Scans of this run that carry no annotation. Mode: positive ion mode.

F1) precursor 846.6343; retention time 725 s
184.077 36
339.301 19
352.281 16
353.293 16
410.374 19
659.602 27
660.612 16
661.621 100
662.626 54
663.619 20

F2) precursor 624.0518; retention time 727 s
331.961 4
393.982 4
415.985 3
455.998 3
476.006 3
478.000 7
540.020 16
558.029 5
622.045 100
624.047 3

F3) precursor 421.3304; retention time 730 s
98.986 11
149.029 13
171.002 21
173.024 20
272.877 13
309.199 48
309.237 12
365.264 42
366.264 14
421.333 100

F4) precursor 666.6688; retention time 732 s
145.079 15
229.110 15
231.233 19
264.280 29
282.294 100
300.307 29
301.314 18
495.293 18
622.062 15
664.690 20

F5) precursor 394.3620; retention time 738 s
134.101 16
143.001 6
151.017 5
171.007 7
175.017 5
177.002 6
209.104 6
211.046 5
322.258 7
394.358 100

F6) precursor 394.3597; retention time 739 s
116.987 1
134.102 22
135.105 1
174.999 1
282.231 1
322.264 2
323.270 5
324.274 1
349.247 1
394.360 100

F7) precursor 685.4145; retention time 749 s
124.998 11
158.960 15
200.096 13
236.092 12
300.282 15
316.276 18
316.305 11
339.292 10
683.408 11
685.409 100

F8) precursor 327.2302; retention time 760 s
126.967 10
189.820 10
230.861 13
235.902 13
238.874 10
243.889 12
245.877 10
285.301 10
325.217 12
327.231 100

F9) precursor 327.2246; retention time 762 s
98.962 7
124.086 12
124.128 8
165.110 8
205.899 7
210.879 8
235.893 11
288.159 7
325.207 9
327.226 100

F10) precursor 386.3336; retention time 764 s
95.086 6
121.103 7
140.066 7
149.100 7
149.130 11
287.220 6
312.795 7
321.312 7
321.374 7
386.333 100

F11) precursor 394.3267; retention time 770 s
94.061 11
134.118 14
135.096 10
149.019 16
150.024 11
202.129 10
323.253 18
332.165 10
351.255 10
394.327 100

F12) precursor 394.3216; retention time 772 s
116.980 12
126.975 10
134.089 17
201.116 11
239.255 10
298.212 9
314.111 10
323.239 14
349.211 15
394.322 100

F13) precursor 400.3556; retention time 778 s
105.070 5
137.102 6
156.995 7
188.010 5
213.021 5
258.131 6
287.161 6
358.100 5
384.085 5
400.355 100

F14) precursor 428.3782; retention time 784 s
102.128 11
108.109 11
149.085 9
158.969 10
165.088 11
188.102 11
247.992 9
307.132 9
385.198 11
428.378 100

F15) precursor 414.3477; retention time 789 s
124.083 6
178.051 8
190.895 8
211.891 8
244.158 8
298.262 7
321.156 7
328.251 8
357.126 10
414.345 100

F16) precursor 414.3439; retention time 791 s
95.078 5
109.100 4
212.995 4
241.142 5
242.112 4
244.155 4
267.721 4
349.240 4
412.189 4
414.344 100

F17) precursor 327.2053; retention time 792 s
146.903 9
151.015 9
158.954 14
207.083 9
217.874 12
233.882 12
240.866 9
287.211 8
325.193 18
327.205 100

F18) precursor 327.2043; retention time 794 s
48.971 10
158.953 13
165.103 9
176.099 8
189.113 8
230.842 8
232.806 10
241.100 9
325.191 19
327.205 100

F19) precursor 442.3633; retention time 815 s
85.035 7
95.077 11
217.020 8
237.063 8
281.077 8
293.328 8
326.739 7
327.195 15
327.239 8
442.361 100

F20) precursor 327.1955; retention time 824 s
92.108 6
158.948 8
215.817 6
217.097 8
230.115 6
233.885 8
279.169 7
281.155 7
325.177 20
327.194 100

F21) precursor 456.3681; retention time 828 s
123.104 6
158.947 5
184.955 5
249.195 5
287.096 5
321.217 6
372.177 5
441.249 5
454.410 6
456.368 100

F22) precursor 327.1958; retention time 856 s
185.114 8
186.200 27
192.854 8
197.095 8
210.862 9
215.867 19
222.845 9
325.103 8
325.184 12
327.195 100

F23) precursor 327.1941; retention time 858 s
117.948 11
149.198 12
186.201 17
220.845 12
233.873 13
243.863 13
271.244 12
283.172 11
325.174 17
327.194 100

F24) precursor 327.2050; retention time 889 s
115.956 19
122.921 12
126.960 17
148.079 13
228.892 17
233.885 17
238.862 12
245.861 13
325.196 12
327.205 100

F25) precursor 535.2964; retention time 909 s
89.060 11
158.957 17
162.037 11
171.992 10
270.917 10
327.103 12
332.003 11
402.167 12
533.303 15
535.297 100

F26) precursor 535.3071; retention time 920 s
162.042 8
170.048 17
185.081 9
227.117 8
263.156 9
274.154 9
284.807 10
405.113 9
496.355 11
535.305 100

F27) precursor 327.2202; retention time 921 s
186.220 12
192.868 20
210.880 15
215.885 13
222.852 10
233.893 14
235.891 14
256.887 12
325.201 11
327.218 100

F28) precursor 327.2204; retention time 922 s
186.219 13
194.884 10
197.884 10
205.848 10
212.876 14
213.004 13
222.860 17
233.892 20
325.203 25
327.220 100

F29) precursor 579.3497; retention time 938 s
271.155 13
272.118 14
279.141 12
327.220 19
341.098 14
373.225 14
395.145 12
403.262 13
453.211 16
579.348 100

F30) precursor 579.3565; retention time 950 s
224.899 9
248.068 16
284.925 11
289.111 9
328.237 12
344.226 11
373.240 9
415.145 10
453.238 11
579.359 100

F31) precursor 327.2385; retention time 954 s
215.896 24
228.897 11
230.877 10
233.909 22
235.905 16
259.140 12
261.903 11
283.179 11
325.220 14
327.237 100

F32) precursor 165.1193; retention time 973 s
91.057 10
103.873 13
107.057 10
123.108 12
124.092 100
125.097 15
132.073 10
135.073 12
150.068 11
150.110 10

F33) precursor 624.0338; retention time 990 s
393.971 3
413.977 3
415.974 3
455.988 3
475.994 3
477.989 6
540.006 13
558.015 5
622.028 100
624.033 3

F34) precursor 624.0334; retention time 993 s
331.954 3
393.971 4
455.989 4
475.992 4
477.989 7
540.006 14
541.006 2
558.016 4
622.029 100
624.031 3

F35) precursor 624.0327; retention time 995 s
393.971 4
413.975 2
415.973 2
455.986 3
475.994 4
477.989 5
540.005 11
558.016 5
622.028 100
624.033 3

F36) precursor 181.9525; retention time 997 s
97.969 100
98.965 9
100.934 18
113.964 14
118.941 9
128.935 12
131.975 10
139.966 8
141.957 21
151.973 8

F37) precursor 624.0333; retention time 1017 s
393.971 4
415.972 3
455.988 2
475.993 4
477.989 6
540.005 16
541.008 2
558.015 5
622.029 100
624.033 3

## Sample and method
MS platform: maXis
Method: organic extract, maXis
Run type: blank
Project: Human dataset
